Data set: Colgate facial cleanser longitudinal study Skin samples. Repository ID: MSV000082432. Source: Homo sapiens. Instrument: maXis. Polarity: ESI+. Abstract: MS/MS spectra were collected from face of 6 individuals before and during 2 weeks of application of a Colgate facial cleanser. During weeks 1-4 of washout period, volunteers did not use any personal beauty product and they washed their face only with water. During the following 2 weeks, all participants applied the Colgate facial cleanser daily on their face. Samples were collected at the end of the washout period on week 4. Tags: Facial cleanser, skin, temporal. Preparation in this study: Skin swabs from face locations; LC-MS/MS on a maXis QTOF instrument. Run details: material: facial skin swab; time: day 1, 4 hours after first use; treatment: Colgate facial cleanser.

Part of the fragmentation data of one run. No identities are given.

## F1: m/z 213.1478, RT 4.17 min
> 81.069 124
> 93.069 179
> 95.083 168
> 107.084 172
> 133.102 161
> 149.133 405
> 159.116 280
> 177.126 222
> 195.137 1000
> 213.151 517

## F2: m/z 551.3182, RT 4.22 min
> 89.052 272
> 133.091 236
> 157.054 214
> 177.114 274
> 184.066 218
> 197.171 229
> 221.142 240
> 223.127 227
> 549.307 484
> 551.322 1000

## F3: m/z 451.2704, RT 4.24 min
> 99.043 126
> 107.086 99
> 241.074 131
> 307.165 72
> 332.122 80
> 434.267 84
> 449.210 70
> 449.257 251
> 449.296 126
> 451.267 1000

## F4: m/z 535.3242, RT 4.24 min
> 133.085 190
> 173.072 140
> 223.137 158
> 242.141 180
> 419.206 143
> 419.243 194
> 500.294 161
> 533.280 206
> 533.317 370
> 535.323 1000

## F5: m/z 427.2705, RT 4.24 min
> 175.120 419
> 195.069 419
> 225.136 389
> 271.153 495
> 277.222 348
> 292.192 364
> 391.275 354
> 392.230 374
> 393.235 419
> 425.246 1000

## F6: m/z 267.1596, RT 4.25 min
> 97.105 825
> 110.059 581
> 115.073 872
> 154.043 1000
> 175.151 733
> 191.117 802
> 213.129 907
> 248.164 837
> 249.151 977
> 251.203 593

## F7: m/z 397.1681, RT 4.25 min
> 95.049 102
> 175.047 305
> 245.117 1000
> 246.120 263
> 327.090 260
> 361.214 153
> 395.205 169
> 395.234 186
> 395.269 104
> 397.171 839

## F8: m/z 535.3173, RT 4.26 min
> 127.087 108
> 177.094 129
> 191.004 118
> 335.187 123
> 393.218 140
> 517.329 120
> 533.255 176
> 533.294 296
> 533.331 146
> 535.325 1000

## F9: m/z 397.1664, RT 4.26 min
> 108.046 208
> 151.111 244
> 167.110 208
> 175.038 561
> 183.094 335
> 245.114 912
> 246.112 287
> 305.166 199
> 395.251 199
> 397.169 1000

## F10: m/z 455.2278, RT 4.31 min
> 199.140 43
> 210.134 46
> 239.126 376
> 240.132 69
> 267.129 71
> 297.203 43
> 376.254 43
> 437.261 58
> 453.240 69
> 455.234 1000

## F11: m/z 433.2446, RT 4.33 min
> 189.108 240
> 227.121 1000
> 234.121 202
> 235.125 227
> 245.132 702
> 249.071 227
> 415.228 481
> 416.229 233
> 417.241 225
> 433.249 985

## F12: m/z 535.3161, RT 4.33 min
> 182.094 76
> 213.157 82
> 279.113 86
> 294.170 81
> 307.178 72
> 333.199 138
> 339.336 77
> 517.309 88
> 533.297 521
> 535.312 1000

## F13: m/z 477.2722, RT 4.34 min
> 183.101 134
> 189.112 166
> 215.136 118
> 227.126 138
> 397.212 168
> 459.244 223
> 460.296 119
> 474.316 128
> 475.253 524
> 477.274 1000

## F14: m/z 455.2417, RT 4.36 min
> 95.042 720
> 99.039 568
> 183.091 585
> 185.114 542
> 233.154 576
> 283.124 610
> 355.136 898
> 411.209 610
> 439.247 780
> 453.264 1000

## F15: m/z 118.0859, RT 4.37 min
> 117.217 28
> 118.086 1000
> 118.117 136

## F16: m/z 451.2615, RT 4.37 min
> 156.073 142
> 193.129 135
> 241.108 168
> 246.163 146
> 306.149 128
> 416.248 132
> 449.182 128
> 449.209 178
> 449.244 288
> 451.256 1000

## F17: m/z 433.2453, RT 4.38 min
> 159.811 283
> 165.098 309
> 189.105 366
> 227.126 412
> 227.167 267
> 415.185 579
> 415.219 637
> 415.252 431
> 431.222 572
> 433.242 1000

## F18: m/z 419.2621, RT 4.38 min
> 131.088 558
> 181.053 673
> 195.135 543
> 205.079 601
> 231.162 840
> 232.167 565
> 335.232 645
> 385.223 847
> 401.238 811
> 401.271 1000

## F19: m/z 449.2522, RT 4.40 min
> 123.045 458
> 142.089 472
> 191.110 430
> 207.104 465
> 275.168 562
> 291.161 465
> 363.229 465
> 431.262 562
> 435.282 458
> 447.231 1000

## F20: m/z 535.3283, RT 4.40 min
> 171.110 369
> 201.130 305
> 223.131 291
> 231.062 340
> 251.163 340
> 291.102 312
> 303.148 266
> 335.172 443
> 533.250 571
> 533.303 1000

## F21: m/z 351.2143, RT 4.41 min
> 124.083 111
> 141.086 155
> 183.095 151
> 195.102 177
> 257.218 118
> 315.223 122
> 333.241 143
> 349.192 339
> 349.233 172
> 351.213 1000

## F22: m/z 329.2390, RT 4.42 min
> 157.118 270
> 173.095 171
> 195.139 216
> 211.129 294
> 273.192 273
> 275.192 261
> 291.185 186
> 293.208 1000
> 311.215 987
> 312.253 246

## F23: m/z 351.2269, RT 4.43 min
> 117.067 510
> 123.081 446
> 133.107 605
> 136.084 542
> 167.105 420
> 249.151 376
> 306.263 459
> 333.223 471
> 349.204 1000
> 349.255 643

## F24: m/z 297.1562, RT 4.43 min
> 107.051 730
> 127.079 244
> 133.066 1000
> 153.136 258
> 170.109 251
> 175.113 255
> 196.182 281
> 210.121 284
> 257.245 417
> 259.220 373

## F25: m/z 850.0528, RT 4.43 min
> 119.087 154
> 178.066 159
> 209.130 146
> 299.926 172
> 359.950 131
> 463.264 185
> 543.961 251
> 675.990 160
> 807.978 1000
> 808.967 213

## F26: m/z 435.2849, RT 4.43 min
> 167.112 161
> 205.114 167
> 217.198 163
> 237.140 213
> 251.178 169
> 267.168 169
> 281.225 207
> 433.250 1000
> 433.278 706
> 433.325 171

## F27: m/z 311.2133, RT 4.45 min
> 99.043 496
> 99.087 467
> 123.078 460
> 176.163 474
> 220.095 474
> 229.070 482
> 266.114 511
> 291.195 774
> 293.218 1000
> 309.169 664

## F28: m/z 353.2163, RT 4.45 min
> 121.066 238
> 143.106 198
> 151.118 192
> 175.065 203
> 181.123 229
> 183.183 163
> 205.114 206
> 290.256 169
> 319.199 166
> 351.216 1000

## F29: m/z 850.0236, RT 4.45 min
> 123.054 83
> 161.101 86
> 181.055 99
> 207.063 87
> 325.129 129
> 339.938 178
> 675.999 86
> 808.010 1000
> 808.993 141
> 809.031 134

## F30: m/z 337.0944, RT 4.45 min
> 99.056 1000
> 145.046 968
> 145.094 989
> 161.131 723
> 167.143 755
> 169.067 851
> 217.186 681
> 231.185 734
> 277.220 691
> 335.186 808

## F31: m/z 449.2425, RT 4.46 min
> 99.081 691
> 123.082 782
> 125.060 827
> 248.071 891
> 351.214 836
> 397.242 782
> 429.253 691
> 431.271 709
> 433.266 691
> 447.260 1000

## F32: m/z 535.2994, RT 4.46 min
> 130.038 359
> 239.141 336
> 305.175 320
> 325.195 344
> 333.189 336
> 347.176 402
> 419.303 363
> 515.333 340
> 533.280 730
> 533.330 1000

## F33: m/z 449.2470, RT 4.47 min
> 83.049 149
> 99.044 148
> 141.095 146
> 195.104 135
> 205.122 149
> 249.156 134
> 433.190 140
> 447.227 140
> 447.267 197
> 449.252 1000

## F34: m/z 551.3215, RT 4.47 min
> 83.045 227
> 133.095 246
> 162.061 219
> 218.120 273
> 279.167 238
> 283.153 257
> 335.170 254
> 335.195 235
> 409.211 219
> 549.300 1000

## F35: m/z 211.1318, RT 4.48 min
> 109.063 660
> 111.094 670
> 125.097 472
> 149.061 840
> 165.128 547
> 176.120 321
> 193.096 377
> 193.125 1000
> 193.156 670
> 194.124 953

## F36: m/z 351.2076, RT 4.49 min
> 134.104 977
> 156.078 857
> 165.075 965
> 173.123 762
> 177.155 988
> 187.152 1000
> 191.093 798
> 217.067 655
> 311.104 870
> 349.214 786

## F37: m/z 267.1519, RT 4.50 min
> 155.152 538
> 167.127 594
> 179.119 1000
> 208.993 622
> 213.134 698
> 221.180 481
> 223.097 613
> 249.187 679
> 250.209 613
> 252.063 632

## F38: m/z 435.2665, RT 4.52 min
> 193.074 224
> 226.090 249
> 229.129 233
> 239.146 233
> 317.199 265
> 352.244 233
> 417.264 307
> 419.247 361
> 433.209 419
> 433.256 1000

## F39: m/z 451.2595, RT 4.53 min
> 99.040 204
> 107.084 228
> 138.104 260
> 183.089 228
> 209.118 313
> 267.138 206
> 351.212 238
> 449.237 573
> 449.283 393
> 451.262 1000

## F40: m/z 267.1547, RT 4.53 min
> 125.050 126
> 149.092 128
> 163.110 151
> 175.104 154
> 183.128 133
> 197.094 167
> 249.091 145
> 249.138 165
> 250.146 177
> 267.153 1000

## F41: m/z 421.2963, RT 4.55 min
> 116.970 371
> 145.079 296
> 220.216 292
> 246.134 367
> 248.118 342
> 282.226 342
> 404.272 304
> 419.223 500
> 419.253 1000
> 419.303 387

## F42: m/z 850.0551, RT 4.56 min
> 125.104 78
> 209.077 107
> 319.923 86
> 321.187 77
> 397.232 85
> 465.231 83
> 675.981 196
> 676.060 107
> 808.008 1000
> 808.994 266

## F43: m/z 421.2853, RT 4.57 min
> 179.109 497
> 181.109 377
> 241.101 469
> 285.103 417
> 385.270 549
> 403.245 560
> 403.300 411
> 419.190 588
> 419.241 714
> 419.277 1000

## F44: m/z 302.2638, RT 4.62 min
> 201.183 87
> 227.056 81
> 240.225 82
> 246.218 92
> 264.084 77
> 266.245 1000
> 267.222 77
> 267.249 260
> 285.258 97
> 302.266 257

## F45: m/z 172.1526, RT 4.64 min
> 114.088 693
> 128.105 1000
> 132.002 172
> 142.108 93
> 142.134 595
> 156.136 214
> 170.146 307

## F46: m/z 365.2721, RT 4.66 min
> 126.053 428
> 213.158 148
> 240.235 1000
> 251.146 132
> 262.224 411
> 281.159 130
> 307.207 204
> 307.273 889
> 308.296 317
> 363.230 161

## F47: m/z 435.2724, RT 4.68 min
> 99.032 220
> 157.091 206
> 165.099 201
> 193.138 260
> 214.087 204
> 293.191 228
> 319.196 426
> 417.254 349
> 433.196 196
> 433.268 1000

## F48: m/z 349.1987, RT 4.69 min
> 97.101 328
> 119.094 281
> 161.102 241
> 177.103 265
> 207.134 324
> 229.033 324
> 251.197 269
> 270.183 249
> 295.180 265
> 349.197 1000

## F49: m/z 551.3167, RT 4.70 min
> 187.093 258
> 243.136 212
> 251.114 243
> 309.141 326
> 317.933 204
> 349.222 234
> 363.197 202
> 549.270 462
> 549.309 762
> 549.338 1000

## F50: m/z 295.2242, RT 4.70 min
> 95.088 325
> 99.040 259
> 100.047 289
> 123.079 331
> 137.145 319
> 177.152 1000
> 259.193 319
> 277.216 702
> 278.235 304
> 295.224 621

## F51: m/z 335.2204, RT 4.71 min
> 125.058 800
> 157.070 964
> 162.151 659
> 185.167 671
> 199.997 741
> 200.111 659
> 221.129 929
> 277.118 1000
> 277.153 918
> 333.201 918

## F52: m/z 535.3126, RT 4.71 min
> 184.084 733
> 222.116 389
> 277.168 439
> 419.222 389
> 518.290 409
> 518.320 503
> 519.359 348
> 532.324 361
> 533.290 1000
> 533.350 594

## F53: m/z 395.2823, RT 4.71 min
> 93.067 774
> 99.082 898
> 163.108 898
> 165.123 796
> 207.142 620
> 209.150 628
> 249.178 664
> 306.198 547
> 377.248 1000
> 378.245 570

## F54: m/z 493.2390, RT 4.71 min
> 95.047 681
> 209.154 723
> 215.139 652
> 249.110 716
> 266.158 617
> 281.142 617
> 409.299 589
> 491.232 695
> 491.263 1000
> 491.303 766

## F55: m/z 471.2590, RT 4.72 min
> 81.066 358
> 189.109 425
> 227.126 1000
> 228.131 332
> 245.127 504
> 259.157 336
> 275.186 327
> 331.183 314
> 453.236 451
> 469.259 473

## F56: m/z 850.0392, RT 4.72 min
> 91.053 96
> 299.930 111
> 319.903 116
> 319.939 101
> 675.912 116
> 675.981 125
> 808.003 1000
> 808.952 107
> 808.994 197
> 850.040 400

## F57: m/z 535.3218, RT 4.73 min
> 97.102 101
> 177.051 128
> 184.073 224
> 205.128 89
> 277.180 107
> 518.312 196
> 518.354 89
> 533.237 117
> 533.309 432
> 535.317 1000

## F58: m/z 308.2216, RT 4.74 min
> 95.047 118
> 95.093 132
> 135.120 159
> 157.085 152
> 173.092 125
> 186.110 122
> 213.104 120
> 213.128 229
> 291.190 195
> 308.218 1000

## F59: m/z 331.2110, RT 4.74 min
> 109.066 320
> 143.093 291
> 149.045 631
> 150.079 311
> 171.103 909
> 177.171 315
> 189.102 1000
> 245.171 311
> 259.216 328
> 313.195 706

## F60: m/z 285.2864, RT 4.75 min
> 170.058 10
> 183.183 12
> 211.107 13
> 224.143 11
> 240.234 430
> 241.239 70
> 243.231 10
> 244.246 9
> 285.289 1000
